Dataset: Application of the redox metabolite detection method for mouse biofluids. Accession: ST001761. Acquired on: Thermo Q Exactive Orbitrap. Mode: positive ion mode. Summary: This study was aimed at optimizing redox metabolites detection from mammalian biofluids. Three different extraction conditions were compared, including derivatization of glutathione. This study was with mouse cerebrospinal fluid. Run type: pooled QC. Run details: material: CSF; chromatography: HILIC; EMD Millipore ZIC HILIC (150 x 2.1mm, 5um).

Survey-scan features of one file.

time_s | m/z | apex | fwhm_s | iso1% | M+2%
1196 | 835.756 | 5.3e4 | 47 | - | -
1196 | 128.962 | 3.0e4 | 14 | - | -
1196 | 444.851 | 2.9e4 | 27 | - | -
1196 | 154.123 | 2.3e4 | 6 | - | -
1196 | 98.096 | 2.2e4 | 29 | - | -
1196 | 576.409 | 2.0e4 | 8 | - | -
1196 | 200.201 | 1.8e4 | 11 | - | -
1198 | 531.816 | 4.2e4 | 15 | - | -
1199 | 139.050 | 3.5e4 | 8 | - | -
1201 | 225.196 | 2.2e4 | 32 | - | -
1202 | 352.899 | 4.7e4 | 39 | - | -
1202 | 584.798 | 3.4e4 | 32 | - | -
1202 | 586.785 | 2.8e4 | 18 | - | -
1202 | 637.779 | 2.7e4 | 12 | - | -
1202 | 140.082 | 2.4e4 | 12 | - | -
1204 | 608.776 | 3.1e4 | 12 | - | -
1204 | 546.794 | 2.9e4 | 29 | - | -
1204 | 524.836 | 2.8e4 | 23 | - | -
1204 | 127.123 | 2.8e4 | 23 | - | -
1204 | 570.808 | 2.3e4 | 8 | - | -
1205 | 674.747 | 3.5e4 | 12 | - | -
1205 | 123.092 | 2.4e4 | 63 | - | -
1205 | 228.007 | 1.8e4 | 9 | - | -
1205 | 117.139 | 1.8e4 | 14 | - | -
1207 | 568.784 | 6.5e4 | 17 | - | -
1207 | 549.804 | 3.1e4 | 12 | - | -
1207 | 454.842 | 3.0e4 | 14 | - | -
1207 | 177.112 | 2.3e4 | 21 | - | -
1207 | 212.164 | 2.0e4 | 29 | - | -
1207 | 114.055 | 2.0e4 | 12 | - | -
1207 | 714.765 | 1.7e4 | 11 | - | -
1208 | 462.820 | 9.9e4 | 15 | - | -
1208 | 502.812 | 7.1e4 | 14 | - | -
1208 | 652.759 | 3.4e4 | 23 | - | -
1208 | 139.018 | 3.2e4 | 11 | - | -
1208 | 398.872 | 2.8e4 | 12 | - | -
1208 | 436.841 | 2.7e4 | 11 | - | -
1208 | 692.782 | 2.7e4 | 6 | - | -
1208 | 630.781 | 2.4e4 | 11 | - | -
1208 | 478.837 | 2.2e4 | 8 | - | -
1208 | 464.843 | 2.0e4 | 14 | - | -
1208 | 668.732 | 1.8e4 | 12 | - | -
1208 | 524.819 | 1.8e4 | 11 | - | -
1210 | 330.876 | 3.4e4 | 17 | - | -
1211 | 334.874 | 4.9e4 | 14 | - | -
1211 | 98.984 | 4.8e4 | 11 | - | -
1211 | 418.856 | 3.5e4 | 18 | - | -
1211 | 430.823 | 2.6e4 | 23 | - | -
1211 | 584.758 | 2.2e4 | 12 | - | -
1211 | 262.165 | 2.1e4 | 15 | - | -
1211 | 109.076 | 2.0e4 | 21 | - | -
1211 | 275.164 | 1.8e4 | 12 | - | -
1211 | 602.759 | 1.8e4 | 9 | - | -
1213 | 74.099 | 4.6e4 | 8 | - | -
1213 | 390.830 | 3.3e4 | 26 | - | -
1213 | 440.838 | 3.2e4 | 21 | - | -
1213 | 284.920 | 2.9e4 | 20 | - | -
1213 | 302.902 | 2.9e4 | 14 | - | -
1213 | 252.890 | 2.5e4 | 20 | - | -
1213 | 191.128 | 2.3e4 | 32 | - | -
1213 | 292.882 | 2.2e4 | 8 | - | -
1213 | 480.856 | 2.1e4 | 9 | - | -
1213 | 562.768 | 2.0e4 | 8 | - | -
1213 | 184.133 | 1.7e4 | 18 | - | -
1215 | 518.786 | 3.1e4 | 11 | - | -
1215 | 268.902 | 2.8e4 | 20 | - | -
1215 | 155.154 | 2.1e4 | 18 | - | -
1215 | 434.830 | 1.8e4 | 15 | - | -
1216 | 372.829 | 7.3e4 | 26 | - | -
1216 | 412.822 | 6.2e4 | 24 | - | -
1216 | 196.938 | 5.0e4 | 44 | - | -
1216 | 224.912 | 4.5e4 | 23 | - | -
1216 | 760.218 | 2.0e4 | 26 | - | -
1216 | 120.972 | 1.9e4 | 15 | - | -
1216 | 346.031 | 1.7e4 | 14 | - | -
1218 | 98.984 | 4.9e4 | 14 | - | -
1218 | 139.017 | 3.7e4 | 11 | - | -
1218 | 494.767 | 3.3e4 | 20 | - | -
1218 | 268.863 | 2.7e4 | 35 | - | -
1218 | 118.123 | 1.8e4 | 11 | - | -
1218 | 211.096 | 1.7e4 | 42 | - | -
1219 | 306.858 | 1.2e5 | 33 | - | -
1219 | 478.794 | 4.7e4 | 18 | - | -
1219 | 122.006 | 1.8e4 | 8 | - | -
1221 | 388.803 | 4.2e4 | 30 | - | -
1221 | 136.112 | 2.1e4 | 27 | - | -
1221 | 193.122 | 1.8e4 | 20 | - | -
1221 | 129.066 | 1.7e4 | 26 | - | -
1222 | 167.082 | 2.2e4 | 38 | - | -
1222 | 322.877 | 1.9e4 | 20 | - | -
1222 | 163.112 | 1.7e4 | 12 | - | -
1224 | 146.926 | 1.0e5 | 42 | - | -
1225 | 308.856 | 1.9e4 | 29 | - | -
1225 | 164.107 | 1.9e4 | 18 | - | -
1225 | 145.931 | 1.8e4 | 24 | - | -
1227 | 350.847 | 2.8e4 | 38 | - | -
1227 | 232.040 | 2.5e4 | 45 | - | -
1227 | 160.181 | 2.3e4 | 20 | - | -
1227 | 193.134 | 1.9e4 | 8 | - | -
1228 | 139.018 | 5.7e4 | 12 | - | -
1228 | 356.807 | 2.7e4 | 23 | - | -
1228 | 510.742 | 2.2e4 | 24 | - | -
1228 | 324.830 | 1.8e4 | 14 | - | -
1230 | 322.832 | 7.2e4 | 30 | - | -
1230 | 300.841 | 4.7e4 | 32 | - | -
1230 | 428.796 | 4.1e4 | 30 | - | -
1230 | 284.837 | 2.9e4 | 32 | - | -
1230 | 168.150 | 1.9e4 | 17 | - | -
1230 | 355.105 | 1.9e4 | 35 | - | -
1230 | 197.117 | 1.7e4 | 21 | - | -
1231 | 200.894 | 1.2e5 | 30 | - | -
1231 | 78.956 | 7.8e4 | 45 | - | -
1231 | 216.868 | 5.6e4 | 21 | - | -
1231 | 234.923 | 5.1e4 | 35 | - | -
1231 | 98.984 | 4.4e4 | 9 | - | -
1231 | 268.104 | 3.3e4 | 44 | - | -
1231 | 238.891 | 2.6e4 | 26 | - | -
1231 | 404.777 | 2.4e4 | 26 | - | -
1231 | 202.892 | 2.1e4 | 23 | - | -
1231 | 366.821 | 2.0e4 | 29 | - | -
1231 | 244.190 | 1.9e4 | 18 | - | -
1233 | 94.930 | 7.9e4 | 30 | - | -
1233 | 298.813 | 5.6e4 | 20 | - | -
1233 | 172.919 | 2.8e4 | 14 | - | -
1233 | 446.796 | 2.6e4 | 26 | - | -
1233 | 338.852 | 2.1e4 | 39 | - | -
1233 | 125.038 | 1.9e4 | 20 | - | -
1233 | 195.138 | 1.8e4 | 9 | - | -
1234 | 178.873 | 5.3e4 | 24 | - | -
1234 | 406.804 | 2.8e4 | 33 | - | -
1234 | 316.815 | 2.5e4 | 23 | - | -
1234 | 573.220 | 2.2e4 | 41 | - | -
1234 | 444.770 | 2.0e4 | 15 | - | -
1234 | 277.179 | 1.8e4 | 12 | - | -
1236 | 338.806 | 3.4e4 | 21 | - | -
1236 | 194.877 | 2.3e4 | 26 | - | -
1236 | 535.264 | 2.0e4 | 20 | - | -
1236 | 182.024 | 2.0e4 | 29 | - | -
1236 | 354.826 | 1.8e4 | 21 | - | -
1237 | 156.945 | 6.1e4 | 36 | - | -
1237 | 139.018 | 5.3e4 | 18 | - | -
1237 | 328.874 | 3.0e4 | 29 | - | -
1237 | 212.912 | 2.0e4 | 23 | - | -
1237 | 218.891 | 2.0e4 | 14 | - | -
1239 | 184.073 | 1.9e4 | 27 | - | -
1240 | 332.162 | 8.6e4 | 51 | - | -
1240 | 234.869 | 4.8e4 | 30 | - | -
1240 | 262.143 | 2.0e4 | 12 | - | -
1242 | 243.980 | 2.9e4 | 38 | - | -
1242 | 258.884 | 2.6e4 | 26 | - | -
1242 | 136.076 | 2.1e4 | 42 | - | -
1242 | 199.133 | 2.0e4 | 8 | - | -
1245 | 430.822 | 1.8e4 | 11 | - | -
1245 | 163.098 | 1.7e4 | 17 | - | -
1246 | 221.138 | 2.4e4 | 24 | - | -
1246 | 224.185 | 1.8e4 | 9 | - | -
1246 | 454.814 | 1.7e4 | 11 | - | -
1249 | 165.087 | 2.0e4 | 9 | - | -
1252 | 153.139 | 1.9e4 | 9 | - | -
